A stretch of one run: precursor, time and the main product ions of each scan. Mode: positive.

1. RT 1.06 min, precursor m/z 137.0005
90.982 [86], 97.995 [999]
98.994 [80], 105.984 [84]
107.000 [802], 110.994 [100]
113.010 [109], 114.984 [117]
116.004 [442], 116.911 [186]
117.005 [69], 120.006 [94]
121.970 [157], 124.002 [98]
125.004 [105], 128.992 [109]
129.012 [77], 134.916 [172]

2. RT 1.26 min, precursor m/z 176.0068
89.984 [87], 97.994 [999]
98.992 [66], 101.003 [287]
105.984 [119], 107.000 [572]
108.997 [69], 109.105 [70]
115.985 [70], 116.007 [149]
117.003 [72], 137.003 [723]
137.993 [67], 139.012 [80]
146.008 [113], 147.009 [76]
155.015 [61], 158.119 [86]

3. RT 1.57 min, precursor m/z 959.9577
172.057 [76], 291.113 [69]
301.172 [72], 424.488 [77]
460.878 [63], 529.997 [63]
585.798 [72], 742.398 [67]
796.830 [77], 805.951 [65]
822.243 [76], 831.997 [74]
841.635 [72], 874.161 [81]
943.851 [67], 959.966 [999]

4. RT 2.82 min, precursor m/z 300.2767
139.070 [64], 140.146 [69]
162.976 [240], 209.150 [61]
225.108 [63], 230.962 [63]
240.989 [88], 243.002 [58]
244.214 [73], 245.223 [68]
257.248 [85], 258.254 [58]
261.057 [61], 262.986 [70]
263.731 [59], 285.187 [65]
298.311 [63], 300.277 [999]

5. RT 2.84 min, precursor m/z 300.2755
140.144 [283], 152.151 [124]
162.970 [304], 164.000 [88]
180.959 [88], 215.067 [95]
215.943 [109], 221.954 [95]
223.945 [97], 235.201 [88]
240.988 [245], 242.978 [88]
257.247 [145], 259.019 [130]
271.262 [105], 281.188 [94]
298.112 [86], 300.276 [999]

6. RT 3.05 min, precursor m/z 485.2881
152.105 [266], 198.110 [283]
199.149 [289], 231.177 [323]
281.913 [318], 337.247 [427]
412.278 [416], 413.267 [774]
427.741 [318], 430.292 [341]
431.298 [439], 432.297 [283]
434.261 [283], 448.308 [427]
452.295 [352], 466.314 [999]
470.279 [456], 485.293 [289]

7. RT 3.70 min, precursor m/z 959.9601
226.966 [79], 291.211 [70]
439.845 [88], 476.748 [74]
598.823 [70], 629.215 [85]
642.247 [85], 657.810 [90]
670.416 [78], 765.932 [74]
770.693 [70], 842.766 [90]
853.350 [108], 855.935 [72]
857.850 [92], 873.455 [70]
882.442 [72], 959.966 [999]

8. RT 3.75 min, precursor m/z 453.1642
174.998 [44], 314.984 [32]
324.224 [35], 356.952 [39]
357.844 [45], 367.886 [31]
373.181 [37], 373.188 [36]
377.921 [29], 387.021 [33]
389.146 [36], 390.872 [30]
394.350 [36], 397.411 [46]
433.984 [30], 451.213 [52]
451.242 [31], 453.167 [999]

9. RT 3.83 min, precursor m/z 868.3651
107.968 [63], 356.884 [77]
437.189 [143], 453.166 [999]
454.171 [121], 455.157 [146]
456.170 [97], 471.716 [61]
485.935 [60], 672.696 [58]
691.470 [69], 714.855 [61]
731.877 [65], 772.677 [74]
778.697 [66], 788.665 [63]
815.909 [74], 821.958 [71]

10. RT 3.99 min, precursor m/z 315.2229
101.059 [102], 127.077 [93]
129.999 [141], 146.090 [84]
184.081 [95], 213.095 [89]
224.908 [73], 227.939 [110]
232.942 [91], 253.903 [117]
272.969 [100], 277.032 [76]
277.214 [73], 295.226 [93]
298.322 [106], 299.264 [73]
313.209 [177], 315.224 [999]

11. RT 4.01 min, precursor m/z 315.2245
106.949 [65], 162.978 [85]
214.140 [65], 216.980 [87]
217.200 [69], 234.994 [80]
235.116 [74], 237.104 [83]
239.023 [89], 239.091 [83]
268.124 [72], 271.163 [69]
293.907 [72], 295.147 [78]
298.934 [74], 310.924 [74]
313.211 [185], 315.225 [999]

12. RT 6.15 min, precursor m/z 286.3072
111.118 [43], 141.163 [41]
148.940 [59], 160.134 [45]
164.161 [67], 185.011 [43]
206.197 [54], 209.183 [49]
218.201 [43], 220.184 [52]
220.928 [48], 257.263 [75]
261.054 [58], 267.095 [43]
268.310 [45], 284.166 [58]
284.292 [166], 286.311 [999]

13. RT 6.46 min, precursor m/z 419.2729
127.149 [137], 233.115 [64]
250.200 [98], 267.222 [62]
282.903 [69], 283.107 [62]
293.137 [65], 300.923 [60]
308.895 [73], 350.919 [80]
351.889 [64], 360.850 [88]
363.217 [65], 381.007 [64]
417.110 [65], 417.250 [78]
417.374 [67], 419.275 [999]

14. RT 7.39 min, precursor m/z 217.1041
47.930 [62], 125.131 [59]
147.939 [55], 161.092 [72]
164.107 [92], 184.894 [68]
200.926 [59], 215.005 [65]
215.092 [139], 215.119 [59]
217.106 [999]

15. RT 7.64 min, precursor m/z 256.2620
133.007 [69], 133.081 [50]
139.080 [46], 150.907 [46]
151.117 [47], 165.904 [45]
175.140 [51], 185.132 [59]
188.077 [44], 189.085 [37]
189.156 [47], 195.950 [41]
207.172 [43], 214.914 [81]
227.083 [37], 239.156 [46]
254.214 [44], 256.265 [999]

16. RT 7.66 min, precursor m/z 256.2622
102.094 [70], 113.105 [53]
123.115 [49], 133.090 [53]
145.139 [48], 146.904 [55]
157.098 [53], 161.133 [47]
176.055 [84], 189.166 [107]
192.920 [64], 195.922 [45]
201.161 [49], 214.921 [50]
216.215 [49], 219.915 [50]
231.931 [63], 256.263 [999]

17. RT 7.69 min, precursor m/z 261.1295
102.022 [71], 128.069 [63]
137.078 [70], 153.125 [66]
213.014 [80], 216.007 [94]
223.948 [104], 258.282 [58]
259.077 [81], 259.115 [166]
259.283 [85], 261.132 [999]

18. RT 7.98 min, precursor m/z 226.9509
97.107 [658], 125.137 [536]
141.934 [561], 142.077 [719]
142.856 [500], 142.961 [512]
143.938 [500], 145.931 [865]
153.083 [512], 158.964 [548]
162.008 [512], 165.129 [694]
176.121 [719], 179.052 [548]
180.162 [500], 186.957 [999]
194.118 [585], 211.234 [682]

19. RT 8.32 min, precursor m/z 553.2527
135.003 [71], 173.082 [73]
282.923 [70], 303.112 [68]
328.935 [68], 377.913 [68]
381.881 [64], 386.101 [70]
392.837 [64], 397.149 [70]
419.177 [64], 480.977 [65]
506.326 [79], 527.497 [87]
527.977 [78], 529.007 [70]
551.359 [337], 553.258 [999]

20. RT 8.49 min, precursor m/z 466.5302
127.882 [63], 151.149 [62]
173.079 [68], 189.121 [59]
239.155 [85], 253.145 [69]
265.975 [84], 302.990 [68]
340.947 [62], 347.163 [60]
379.275 [68], 419.254 [90]
422.332 [71], 447.242 [62]
463.275 [144], 463.786 [63]
464.292 [101], 466.531 [999]

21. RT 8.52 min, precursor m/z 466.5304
129.053 [90], 199.181 [68]
209.148 [75], 226.948 [55]
283.180 [64], 283.210 [84]
327.925 [106], 330.915 [78]
339.900 [58], 399.154 [64]
422.832 [78], 425.143 [62]
451.364 [55], 463.271 [129]
463.296 [184], 463.722 [97]
463.779 [169], 466.533 [999]

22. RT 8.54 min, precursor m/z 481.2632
188.104 [97], 194.993 [85]
207.106 [72], 210.994 [67]
237.149 [72], 259.929 [81]
275.077 [62], 308.192 [71]
348.987 [80], 355.028 [103]
362.917 [65], 413.249 [71]
433.995 [85], 441.298 [65]
442.310 [62], 448.282 [95]
478.169 [65], 481.256 [999]

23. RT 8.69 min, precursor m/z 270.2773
133.019 [51], 155.201 [52]
158.963 [68], 166.960 [57]
213.087 [80], 216.863 [50]
252.162 [55], 270.279 [999]

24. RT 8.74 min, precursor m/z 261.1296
129.091 [59], 132.998 [62]
158.115 [69], 173.068 [59]
187.063 [53], 197.978 [67]
203.147 [55], 207.123 [60]
208.142 [62], 224.150 [87]
234.969 [57], 257.098 [91]
257.250 [55], 258.277 [119]
259.110 [155], 259.169 [57]
259.283 [102], 261.131 [999]

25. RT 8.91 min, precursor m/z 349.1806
151.100 [57], 160.131 [57]
220.931 [54], 303.906 [62]
311.147 [50], 318.163 [62]
326.139 [62], 347.173 [84]
347.290 [50], 349.183 [999]

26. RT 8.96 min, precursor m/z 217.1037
110.054 [49], 110.077 [77]
141.960 [44], 161.095 [53]
175.093 [60], 198.104 [54]
215.126 [129], 217.105 [999]

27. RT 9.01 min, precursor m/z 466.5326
149.030 [45], 163.112 [46]
170.946 [49], 194.943 [47]
226.948 [43], 243.285 [43]
252.190 [49], 265.965 [45]
286.934 [43], 288.909 [43]
310.246 [49], 379.256 [48]
443.152 [48], 463.187 [52]
463.298 [60], 463.779 [51]
464.306 [76], 466.535 [999]

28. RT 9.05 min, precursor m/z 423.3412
232.984 [71], 244.955 [56]
250.959 [57], 288.921 [140]
298.855 [57], 315.237 [59]
325.813 [73], 329.180 [73]
350.163 [63], 354.230 [59]
359.128 [55], 363.073 [62]
370.823 [56], 383.255 [56]
389.204 [60], 390.253 [57]
421.164 [56], 423.344 [999]

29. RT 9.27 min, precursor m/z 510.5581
216.918 [58], 221.951 [58]
257.308 [60], 283.323 [70]
290.244 [53], 301.175 [52]
306.891 [52], 308.227 [70]
308.888 [75], 456.840 [52]
492.532 [72], 507.305 [206]
507.815 [126], 508.312 [52]
508.527 [118], 508.580 [153]
508.805 [57], 510.561 [999]

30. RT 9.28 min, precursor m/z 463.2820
111.118 [357], 127.156 [309]
134.095 [284], 172.004 [374]
173.084 [333], 301.133 [284]
317.283 [292], 324.876 [300]
385.233 [300], 386.250 [309]
387.236 [333], 421.201 [325]
429.228 [447], 448.308 [520]
461.173 [292], 461.232 [300]
463.281 [999]

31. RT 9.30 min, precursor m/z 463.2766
129.983 [533], 140.070 [680]
226.951 [466], 240.881 [586]
242.286 [639], 248.132 [559]
270.315 [639], 292.898 [480]
302.803 [466], 394.222 [519]
423.355 [586], 442.205 [493]
444.850 [680], 452.290 [666]
460.265 [546], 461.303 [999]

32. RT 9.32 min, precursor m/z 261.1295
130.997 [28], 134.986 [31]
196.868 [24], 203.011 [27]
219.104 [32], 221.080 [26]
223.927 [24], 259.079 [100]
259.114 [68], 259.156 [24]
259.277 [22], 261.132 [999]

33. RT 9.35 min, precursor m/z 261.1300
107.966 [34], 149.132 [35]
177.079 [51], 185.108 [35]
202.858 [31], 231.934 [32]
233.182 [35], 239.291 [30]
248.123 [40], 259.079 [154]
259.121 [58], 259.155 [33]
259.280 [32], 261.131 [999]

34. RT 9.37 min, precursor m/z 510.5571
188.101 [53], 215.119 [50]
217.097 [63], 226.948 [87]
283.313 [46], 306.895 [51]
310.923 [54], 347.089 [52]
376.895 [61], 440.170 [47]
492.550 [66], 494.563 [48]
501.094 [48], 507.324 [128]
507.802 [148], 508.323 [83]
508.576 [130], 510.559 [999]

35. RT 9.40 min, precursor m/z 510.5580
163.109 [46], 226.956 [40]
241.175 [44], 254.285 [75]
268.304 [73], 273.271 [44]
306.899 [85], 316.910 [41]
327.189 [64], 441.310 [46]
493.554 [45], 507.326 [91]
507.800 [77], 508.302 [107]
508.336 [70], 508.577 [235]
508.660 [45], 510.559 [999]

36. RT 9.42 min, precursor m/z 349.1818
260.144 [51], 283.911 [45]
304.930 [61], 347.130 [37]
347.166 [44], 347.262 [54]
349.183 [999]

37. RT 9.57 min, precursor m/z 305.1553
174.930 [35], 216.892 [37]
225.903 [35], 231.080 [44]
238.909 [43], 258.871 [52]
267.189 [37], 270.010 [43]
303.104 [116], 303.133 [52]
303.195 [42], 305.157 [999]

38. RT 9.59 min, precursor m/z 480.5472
221.776 [71], 256.297 [114]
259.070 [112], 262.928 [69]
270.132 [100], 289.681 [75]
336.182 [75], 338.387 [75]
343.218 [100], 355.163 [77]
375.209 [87], 413.208 [71]
427.893 [75], 435.859 [100]
445.355 [87], 460.321 [81]
478.288 [83], 480.549 [999]

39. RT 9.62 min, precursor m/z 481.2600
158.960 [101], 208.952 [105]
210.122 [99], 254.281 [99]
256.986 [90], 265.951 [99]
276.161 [105], 284.334 [99]
363.186 [103], 375.846 [99]
417.167 [116], 441.294 [90]
457.176 [97], 463.444 [94]
478.279 [94], 478.845 [108]
479.260 [105], 481.263 [999]

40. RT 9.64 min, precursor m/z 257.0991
111.114 [72], 133.102 [71]
137.134 [65], 138.161 [92]
145.074 [89], 172.132 [102]
185.040 [67], 189.162 [94]
190.168 [85], 207.172 [76]
215.891 [92], 255.097 [69]
257.099 [999]

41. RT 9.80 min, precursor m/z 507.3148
197.880 [307], 211.133 [357]
232.131 [385], 240.274 [307]
267.163 [314], 271.317 [335]
282.313 [456], 298.160 [300]
327.222 [307], 333.186 [350]
369.158 [364], 438.481 [328]
441.767 [328], 442.866 [421]
463.234 [307], 492.546 [999]
493.550 [542], 505.341 [342]

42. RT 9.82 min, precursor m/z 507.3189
135.003 [479], 144.076 [500]
151.080 [458], 162.947 [489]
227.960 [427], 229.121 [552]
240.274 [479], 254.286 [791]
258.276 [531], 282.316 [469]
302.804 [500], 331.397 [479]
417.707 [458], 437.239 [999]
439.143 [541], 489.715 [552]
493.551 [666], 504.366 [531]

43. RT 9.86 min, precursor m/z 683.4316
92.954 [82], 128.960 [79]
175.130 [75], 191.014 [73]
226.963 [88], 243.937 [90]
271.074 [75], 271.901 [81]
285.096 [96], 287.136 [114]
297.277 [71], 432.351 [67]
600.220 [94], 613.337 [127]
617.878 [99], 618.744 [71]
619.893 [84], 683.432 [999]

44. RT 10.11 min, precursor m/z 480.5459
158.961 [46], 177.108 [37]
232.019 [39], 238.153 [37]
251.123 [41], 252.102 [47]
265.955 [34], 269.243 [35]
321.984 [39], 346.871 [35]
348.868 [43], 357.211 [39]
374.215 [42], 393.705 [58]
413.265 [34], 441.294 [65]
477.213 [38], 480.549 [999]

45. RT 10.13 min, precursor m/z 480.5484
188.142 [89], 228.272 [77]
251.117 [69], 256.307 [91]
298.171 [108], 302.877 [71]
329.245 [81], 364.892 [69]
441.303 [85], 477.970 [95]
478.536 [69], 480.550 [999]

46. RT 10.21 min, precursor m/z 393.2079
121.059 [44], 146.989 [43]
151.029 [38], 158.963 [54]
171.035 [34], 189.039 [50]
204.082 [40], 215.952 [48]
226.952 [105], 259.102 [47]
264.826 [34], 268.310 [53]
289.217 [35], 319.218 [39]
346.771 [35], 391.196 [41]
391.328 [35], 393.210 [999]

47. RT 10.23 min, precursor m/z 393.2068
122.110 [78], 142.086 [83]
149.023 [60], 153.095 [78]
158.960 [92], 184.883 [87]
190.931 [74], 220.941 [69]
226.951 [62], 278.949 [83]
325.880 [76], 375.082 [67]
390.186 [64], 391.195 [101]
391.229 [64], 391.278 [44]
391.307 [67], 393.208 [999]

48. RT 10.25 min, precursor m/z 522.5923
138.976 [21], 182.891 [25]
184.885 [29], 188.098 [24]
221.137 [23], 252.874 [30]
253.168 [23], 270.312 [32]
288.987 [28], 320.863 [26]
321.867 [34], 333.211 [22]
388.851 [30], 389.854 [24]
475.900 [24], 485.781 [24]
520.586 [44], 522.595 [999]

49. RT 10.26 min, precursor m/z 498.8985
145.089 [77], 184.885 [117]
214.101 [67], 226.951 [999]
227.203 [67], 244.161 [67]
284.810 [67], 294.938 [198]
362.926 [262], 388.855 [67]
391.181 [67], 408.046 [80]
434.281 [67], 463.782 [67]
495.573 [84], 496.285 [98]
496.546 [109], 497.252 [112]

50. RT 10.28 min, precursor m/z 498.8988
90.981 [95], 129.995 [82]
158.963 [141], 173.081 [102]
184.886 [77], 187.071 [80]
226.951 [999], 227.955 [65]
232.920 [66], 252.882 [70]
254.287 [73], 320.867 [126]
362.919 [78], 388.867 [71]
463.774 [102], 496.572 [70]
497.182 [68], 497.247 [83]

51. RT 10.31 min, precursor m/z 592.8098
133.083 [401], 142.084 [392]
184.889 [437], 226.949 [419]
236.139 [375], 257.055 [633]
280.894 [366], 310.309 [366]
338.313 [455], 390.253 [526]
423.941 [375], 454.821 [357]
454.978 [428], 461.034 [401]
474.993 [392], 525.285 [999]
529.812 [401], 569.718 [384]

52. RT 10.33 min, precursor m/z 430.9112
127.149 [41], 140.048 [60]
158.963 [227], 159.060 [41]
177.108 [44], 215.060 [46]
226.952 [999], 294.941 [52]
304.221 [49], 311.289 [67]
362.923 [42], 415.256 [52]
428.245 [69], 428.286 [149]
429.168 [106], 429.205 [72]
429.284 [116], 429.319 [241]

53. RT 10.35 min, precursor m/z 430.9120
46.999 [39], 156.956 [41]
158.965 [154], 182.227 [42]
184.890 [76], 226.952 [999]
227.956 [68], 252.885 [43]
349.247 [42], 362.697 [54]
365.100 [71], 397.251 [51]
415.255 [59], 428.219 [41]
429.172 [61], 429.227 [70]
429.312 [117], 429.366 [74]

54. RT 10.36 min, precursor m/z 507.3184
107.077 [315], 112.110 [349]
152.063 [383], 167.044 [301]
227.131 [383], 240.276 [356]
254.285 [999], 268.294 [568]
270.318 [335], 282.310 [513]
286.306 [547], 338.372 [301]
437.232 [411], 492.544 [431]
504.288 [581], 504.332 [369]
504.844 [308], 505.520 [335]

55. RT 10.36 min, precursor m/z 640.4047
140.121 [286], 199.099 [308]
226.953 [437], 268.299 [248]
381.115 [297], 431.928 [297]
496.228 [248], 502.941 [265]
508.230 [324], 513.270 [319]
514.518 [270], 555.936 [243]
569.306 [351], 570.310 [351]
594.107 [243], 637.465 [351]
638.697 [248], 640.409 [999]

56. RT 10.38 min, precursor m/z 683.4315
200.949 [76], 226.947 [194]
245.067 [73], 280.901 [99]
303.213 [70], 346.808 [109]
411.136 [76], 531.403 [75]
563.027 [89], 571.854 [80]
613.333 [116], 618.398 [81]
650.403 [76], 671.911 [96]
679.973 [89], 681.418 [119]
681.477 [81], 683.433 [999]

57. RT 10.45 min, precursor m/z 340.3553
98.965 [80], 103.036 [86]
269.135 [74], 275.093 [76]
296.091 [80], 323.170 [82]
338.141 [80], 338.341 [76]
340.356 [999]

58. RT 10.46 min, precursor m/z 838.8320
158.965 [95], 159.973 [103]
219.157 [99], 223.132 [128]
226.951 [999], 238.905 [122]
241.874 [101], 362.925 [165]
364.891 [103], 430.914 [272]
472.887 [132], 498.893 [155]
566.888 [206], 634.882 [149]
702.856 [305], 770.851 [105]
835.472 [116], 835.575 [105]

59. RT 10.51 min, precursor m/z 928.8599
209.041 [104], 226.952 [201]
236.987 [78], 299.202 [61]
320.865 [83], 354.245 [57]
388.250 [58], 388.840 [92]
430.911 [95], 442.318 [59]
510.560 [999], 511.566 [265]
512.592 [137], 562.511 [70]
702.856 [83], 796.574 [78]
797.782 [59], 806.746 [57]

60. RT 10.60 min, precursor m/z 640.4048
132.089 [186], 170.083 [160]
185.891 [209], 224.073 [175]
226.946 [190], 228.949 [163]
251.199 [179], 274.177 [167]
281.244 [167], 282.822 [160]
284.820 [293], 311.296 [182]
332.859 [156], 404.916 [182]
474.382 [175], 569.308 [266]
637.386 [171], 640.410 [999]

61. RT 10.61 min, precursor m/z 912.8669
158.964 [81], 226.948 [303]
255.937 [85], 265.969 [92]
294.935 [92], 369.085 [92]
431.867 [90], 446.889 [87]
489.345 [90], 494.566 [999]
495.569 [451], 496.576 [195]
498.906 [115], 512.574 [88]
540.896 [108], 682.726 [96]
843.522 [83], 910.697 [99]

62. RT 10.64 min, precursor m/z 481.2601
81.950 [36], 100.089 [39]
107.009 [36], 122.095 [38]
158.965 [35], 245.113 [43]
276.194 [36], 281.207 [40]
347.920 [45], 411.099 [35]
411.726 [35], 441.297 [995]
442.303 [217], 442.402 [35]
469.069 [46], 478.271 [36]
479.245 [78], 481.260 [999]

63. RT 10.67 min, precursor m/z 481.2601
184.899 [62], 226.945 [55]
228.275 [58], 232.917 [65]
242.292 [63], 254.287 [65]
306.894 [58], 333.215 [80]
352.430 [77], 405.918 [59]
407.166 [62], 441.296 [727]
442.301 [307], 461.293 [59]
478.299 [107], 479.327 [58]
479.458 [63], 481.259 [999]

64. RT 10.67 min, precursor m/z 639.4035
108.857 [88], 158.966 [92]
166.132 [108], 226.950 [366]
265.961 [90], 281.261 [113]
283.257 [90], 301.160 [98]
432.359 [90], 438.247 [90]
558.553 [94], 569.311 [199]
596.403 [92], 635.409 [94]
637.360 [129], 637.484 [100]
637.739 [92], 639.408 [999]

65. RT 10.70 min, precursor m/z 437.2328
184.892 [94], 185.886 [54]
196.106 [61], 226.951 [51]
242.282 [44], 252.877 [53]
284.293 [48], 293.177 [44]
301.185 [49], 320.861 [82]
349.798 [50], 353.111 [45]
388.843 [47], 394.872 [44]
407.202 [56], 419.226 [44]
435.305 [51], 437.234 [999]

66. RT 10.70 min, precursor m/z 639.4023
158.965 [62], 162.076 [63]
226.950 [226], 281.247 [107]
283.267 [132], 301.182 [66]
342.190 [64], 363.922 [62]
364.935 [59], 430.918 [110]
437.161 [63], 504.741 [59]
569.298 [151], 570.313 [60]
636.308 [69], 637.388 [92]
637.895 [76], 639.411 [999]

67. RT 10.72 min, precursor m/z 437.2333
113.097 [79], 243.120 [65]
252.881 [115], 255.094 [64]
285.295 [74], 288.920 [61]
300.989 [58], 320.859 [138]
327.161 [76], 349.214 [57]
369.112 [67], 395.223 [58]
399.206 [87], 405.999 [64]
425.156 [71], 434.282 [61]
435.358 [95], 437.235 [999]

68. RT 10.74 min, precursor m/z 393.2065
158.963 [46], 165.096 [47]
189.039 [43], 226.951 [95]
244.130 [36], 289.170 [35]
289.201 [41], 291.130 [43]
313.167 [33], 327.223 [33]
330.142 [34], 331.137 [54]
347.873 [33], 355.187 [34]
390.179 [36], 391.155 [38]
393.210 [999]

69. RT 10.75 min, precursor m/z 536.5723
117.113 [93], 129.987 [126]
156.986 [76], 226.953 [128]
227.125 [93], 227.203 [96]
227.966 [80], 231.111 [100]
265.963 [188], 267.961 [78]
280.291 [78], 404.084 [95]
453.783 [115], 471.250 [78]
521.590 [80], 528.307 [81]
533.632 [116], 536.573 [999]

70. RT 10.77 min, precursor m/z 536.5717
123.104 [73], 165.016 [70]
194.194 [67], 226.948 [149]
252.877 [73], 265.961 [286]
268.297 [67], 284.301 [119]
285.016 [81], 294.942 [67]
314.839 [73], 336.923 [99]
341.260 [68], 425.460 [84]
453.785 [99], 519.534 [68]
533.545 [120], 536.575 [999]

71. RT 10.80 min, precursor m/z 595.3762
158.970 [94], 174.081 [94]
184.887 [211], 226.951 [157]
236.239 [132], 252.874 [185]
315.146 [82], 415.271 [94]
428.837 [82], 457.832 [106]
459.902 [85], 492.549 [137]
508.317 [92], 525.290 [198]
558.571 [84], 576.582 [111]
577.572 [110], 595.383 [999]

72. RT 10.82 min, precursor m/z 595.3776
158.964 [74], 184.889 [117]
186.888 [89], 208.216 [149]
226.953 [140], 321.059 [85]
325.059 [78], 362.930 [122]
388.853 [86], 430.918 [77]
525.289 [114], 528.329 [88]
559.561 [105], 576.574 [125]
577.570 [131], 592.384 [135]
593.365 [115], 595.385 [999]

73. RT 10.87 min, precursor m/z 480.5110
56.936 [67], 140.079 [61]
189.924 [91], 228.231 [114]
229.242 [71], 256.263 [268]
257.268 [67], 284.291 [88]
312.318 [64], 321.213 [61]
354.365 [75], 441.300 [254]
441.354 [74], 442.305 [109]
443.310 [70], 477.306 [113]
478.494 [65], 480.515 [999]

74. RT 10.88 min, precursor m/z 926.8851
158.963 [42], 226.963 [43]
362.928 [42], 378.896 [33]
409.495 [33], 441.313 [33]
442.298 [45], 475.514 [33]
494.566 [999], 495.566 [164]
496.574 [91], 498.894 [33]
510.560 [222], 511.561 [113]
707.450 [36], 859.529 [40]
880.645 [35], 923.017 [57]

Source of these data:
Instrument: maXis
Run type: blank
Method: LC-ESI-qToF MS/MS, maXis
Project: Cyanobacteria
